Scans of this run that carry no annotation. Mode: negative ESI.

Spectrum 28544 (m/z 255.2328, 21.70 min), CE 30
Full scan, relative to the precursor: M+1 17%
255.162 [1]
255.204 [3]
255.233 [100]
255.287 [1]
255.303 [1]

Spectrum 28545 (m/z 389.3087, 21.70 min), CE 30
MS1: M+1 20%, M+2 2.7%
59.014 [100]

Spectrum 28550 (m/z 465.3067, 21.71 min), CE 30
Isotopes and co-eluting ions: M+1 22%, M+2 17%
56.037 [10]
59.014 [100]
323.993 [9]
405.290 [35]

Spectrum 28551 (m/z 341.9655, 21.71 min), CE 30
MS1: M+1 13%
61.989 [21]
68.996 [25]
112.985 [100]
195.851 [10]

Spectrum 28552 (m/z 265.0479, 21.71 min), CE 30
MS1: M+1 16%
115.395 [9]
121.029 [100]
170.601 [10]

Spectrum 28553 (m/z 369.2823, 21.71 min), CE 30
59.014 [30]
92.614 [22]
99.009 [48]
258.383 [20]
369.284 [100]

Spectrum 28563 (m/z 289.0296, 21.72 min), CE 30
57.015 [2]
59.014 [100]
60.017 [14]
61.988 [4]
79.932 [3]
203.974 [4]
204.974 [8]
228.974 [18]
229.982 [3]
266.024 [2]

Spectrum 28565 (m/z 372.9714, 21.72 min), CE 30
59.014 [26]
59.980 [13]
61.988 [100]
67.029 [11]
87.899 [10]
89.035 [9]
143.992 [29]

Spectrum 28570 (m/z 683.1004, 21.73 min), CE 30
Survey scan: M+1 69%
74.126 [91]
77.270 [86]
132.086 [100]
276.716 [82]
612.358 [81]

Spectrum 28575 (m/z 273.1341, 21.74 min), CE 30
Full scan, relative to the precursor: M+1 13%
224.880 [61]
273.137 [100]

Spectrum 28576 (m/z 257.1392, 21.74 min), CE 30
203.973 [100]
257.142 [66]

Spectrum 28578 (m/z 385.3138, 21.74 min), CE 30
86.036 [79]
95.043 [66]
130.952 [68]
226.054 [75]
385.316 [100]

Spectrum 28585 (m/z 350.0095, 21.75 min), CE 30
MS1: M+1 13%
59.014 [65]
61.988 [27]
77.902 [14]
121.029 [100]
192.088 [16]
266.887 [18]
320.858 [17]

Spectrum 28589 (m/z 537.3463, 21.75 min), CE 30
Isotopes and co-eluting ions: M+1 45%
59.014 [100]
88.451 [37]
96.226 [43]
101.792 [47]
144.739 [48]
174.479 [40]
195.872 [45]
477.329 [53]

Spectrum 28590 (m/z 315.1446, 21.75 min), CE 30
56.651 [39]
59.014 [100]
60.155 [32]
61.988 [54]
71.365 [31]
101.154 [38]
119.977 [32]
124.666 [29]

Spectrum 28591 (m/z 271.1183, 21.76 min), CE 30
53.865 [58]
62.453 [66]
77.151 [74]
83.025 [68]
122.459 [66]
271.120 [100]

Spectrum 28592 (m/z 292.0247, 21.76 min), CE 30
59.014 [24]
61.988 [100]
182.873 [10]
193.161 [20]
196.993 [10]
248.201 [46]

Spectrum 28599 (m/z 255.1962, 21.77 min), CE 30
255.205 [2]
255.233 [100]

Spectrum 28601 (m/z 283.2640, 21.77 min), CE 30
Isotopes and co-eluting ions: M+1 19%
283.183 [1]
283.264 [100]
283.347 [1]

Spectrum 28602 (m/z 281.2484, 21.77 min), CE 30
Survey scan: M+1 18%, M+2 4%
59.972 [1]
116.972 [2]
166.048 [1]
281.248 [100]

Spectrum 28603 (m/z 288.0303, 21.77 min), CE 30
59.014 [100]
185.962 [5]
203.973 [13]
227.973 [14]
228.981 [4]

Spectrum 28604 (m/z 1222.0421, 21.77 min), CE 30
141.219 [8]
165.275 [9]
191.466 [9]
233.229 [8]
250.351 [8]
255.233 [100]
283.263 [39]

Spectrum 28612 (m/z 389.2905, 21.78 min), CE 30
59.014 [100]

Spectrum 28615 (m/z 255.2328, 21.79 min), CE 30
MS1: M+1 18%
255.162 [1]
255.204 [3]
255.233 [100]
255.287 [1]
255.304 [1]

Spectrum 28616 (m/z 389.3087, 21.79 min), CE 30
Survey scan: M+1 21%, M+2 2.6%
59.014 [100]

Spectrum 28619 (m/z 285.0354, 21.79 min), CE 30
59.014 [43]
95.016 [11]
121.029 [100]
141.016 [13]
203.033 [38]

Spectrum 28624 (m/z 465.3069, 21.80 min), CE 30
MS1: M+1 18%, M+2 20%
53.011 [11]
59.014 [100]
136.309 [12]
157.422 [14]
171.432 [11]
204.345 [11]
246.586 [11]
405.289 [42]

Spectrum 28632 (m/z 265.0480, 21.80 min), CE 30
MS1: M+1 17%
61.362 [11]
79.403 [12]
121.029 [100]
204.333 [13]

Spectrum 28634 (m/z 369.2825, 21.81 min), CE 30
59.014 [60]
61.988 [22]
96.978 [17]
99.009 [43]
327.721 [16]
369.283 [100]

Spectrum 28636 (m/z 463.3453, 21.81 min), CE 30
59.014 [40]
61.030 [15]
70.074 [16]
283.265 [100]

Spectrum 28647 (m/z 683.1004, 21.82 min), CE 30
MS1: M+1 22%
75.045 [89]
117.162 [94]
125.793 [98]
126.396 [93]
133.432 [93]
170.079 [100]
394.530 [84]

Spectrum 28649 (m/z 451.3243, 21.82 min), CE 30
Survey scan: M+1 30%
53.551 [12]
121.029 [100]
179.643 [13]
212.165 [11]

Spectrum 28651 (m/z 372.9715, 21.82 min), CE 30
57.941 [11]
59.014 [17]
61.988 [100]
143.992 [31]

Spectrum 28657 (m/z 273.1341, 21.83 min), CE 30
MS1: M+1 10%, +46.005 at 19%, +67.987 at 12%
59.014 [88]
123.083 [73]
178.126 [68]
273.136 [100]

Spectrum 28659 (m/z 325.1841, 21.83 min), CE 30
61.988 [28]
228.086 [25]
325.180 [100]

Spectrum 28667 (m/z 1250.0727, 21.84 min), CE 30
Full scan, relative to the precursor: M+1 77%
142.949 [6]
144.388 [6]
255.233 [91]
283.264 [100]

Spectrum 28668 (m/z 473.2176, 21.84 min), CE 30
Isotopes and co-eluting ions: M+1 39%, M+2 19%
59.014 [100]
126.048 [28]

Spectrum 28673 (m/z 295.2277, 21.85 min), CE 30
59.014 [67]
192.142 [50]
295.228 [100]

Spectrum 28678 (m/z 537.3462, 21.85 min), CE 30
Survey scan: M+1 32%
59.014 [100]
91.024 [47]
116.882 [47]
121.145 [40]
338.107 [49]
477.326 [78]

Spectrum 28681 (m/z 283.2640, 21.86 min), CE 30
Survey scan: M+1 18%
283.183 [1]
283.264 [100]
283.347 [1]

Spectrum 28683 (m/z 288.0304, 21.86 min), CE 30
59.014 [100]
185.962 [5]
203.973 [12]
227.973 [17]
228.980 [4]

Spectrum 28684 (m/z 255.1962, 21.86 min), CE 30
255.205 [2]
255.233 [100]

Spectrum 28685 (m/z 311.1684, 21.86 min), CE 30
55.993 [22]
60.014 [21]
68.994 [20]
83.025 [38]
223.207 [100]
267.198 [58]
311.171 [83]

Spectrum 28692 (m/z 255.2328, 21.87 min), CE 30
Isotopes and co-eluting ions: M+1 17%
255.162 [1]
255.204 [3]
255.233 [100]
255.287 [1]
255.304 [1]

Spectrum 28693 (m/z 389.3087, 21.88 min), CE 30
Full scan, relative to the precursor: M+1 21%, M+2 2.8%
59.014 [100]

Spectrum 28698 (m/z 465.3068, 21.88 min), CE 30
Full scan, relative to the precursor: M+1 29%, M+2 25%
59.014 [100]
92.424 [10]
171.669 [9]
197.912 [9]
208.381 [11]
234.490 [9]
262.577 [8]
405.287 [25]

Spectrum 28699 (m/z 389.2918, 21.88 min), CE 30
59.014 [100]

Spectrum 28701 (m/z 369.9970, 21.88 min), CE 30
59.014 [100]
99.009 [73]
141.017 [29]
287.993 [35]

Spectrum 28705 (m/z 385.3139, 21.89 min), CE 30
91.023 [73]
102.026 [68]
369.278 [100]
385.314 [98]

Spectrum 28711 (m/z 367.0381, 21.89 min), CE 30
59.014 [26]
121.030 [100]
146.970 [24]
203.032 [49]
284.266 [22]

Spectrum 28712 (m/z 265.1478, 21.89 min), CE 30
83.187 [14]
121.029 [100]
137.589 [10]
265.147 [35]

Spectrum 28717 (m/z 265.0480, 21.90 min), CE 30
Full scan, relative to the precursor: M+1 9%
121.029 [100]
137.841 [11]
227.978 [11]

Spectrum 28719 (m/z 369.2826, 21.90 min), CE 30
59.014 [31]
61.892 [19]
99.009 [57]
184.095 [18]
369.284 [100]

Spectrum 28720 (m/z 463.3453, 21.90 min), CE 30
50.690 [16]
54.348 [13]
59.014 [53]
59.149 [14]
62.563 [14]
130.180 [14]
283.264 [100]

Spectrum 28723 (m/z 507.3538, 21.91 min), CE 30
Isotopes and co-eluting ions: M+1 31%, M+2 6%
59.014 [100]
115.113 [20]
117.791 [16]
405.287 [26]

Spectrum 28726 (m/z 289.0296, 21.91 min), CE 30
59.014 [100]
60.017 [14]
61.988 [8]
186.963 [2]
204.975 [9]
228.975 [13]

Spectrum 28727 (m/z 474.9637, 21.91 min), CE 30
59.014 [19]
95.889 [18]
244.977 [100]
245.008 [23]

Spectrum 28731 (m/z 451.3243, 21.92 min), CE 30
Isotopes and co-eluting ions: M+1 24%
61.988 [11]
89.760 [10]
121.029 [100]
128.599 [8]
444.222 [10]

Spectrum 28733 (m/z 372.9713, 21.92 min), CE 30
59.014 [18]
61.988 [100]
143.992 [20]
169.964 [10]

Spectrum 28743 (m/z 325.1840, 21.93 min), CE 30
81.883 [25]
116.903 [24]
204.950 [24]
325.181 [100]

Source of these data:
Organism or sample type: Caenorhabditis elegans
Mass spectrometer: Thermo Orbitrap ID-X Tribrid
Sample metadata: genotype: osm-8(dr170) mutant; medium: NGM plates with OP50, 51 mM NaCl; method: negative mode lipidomics, C18; material: whole worms (day 1 adults); time: day 1 adult; chromatography: Reversed phase; Thermo Accucore Vanquish C18+ UHPLC (100 x 2.1mm, 1.5um)
Study: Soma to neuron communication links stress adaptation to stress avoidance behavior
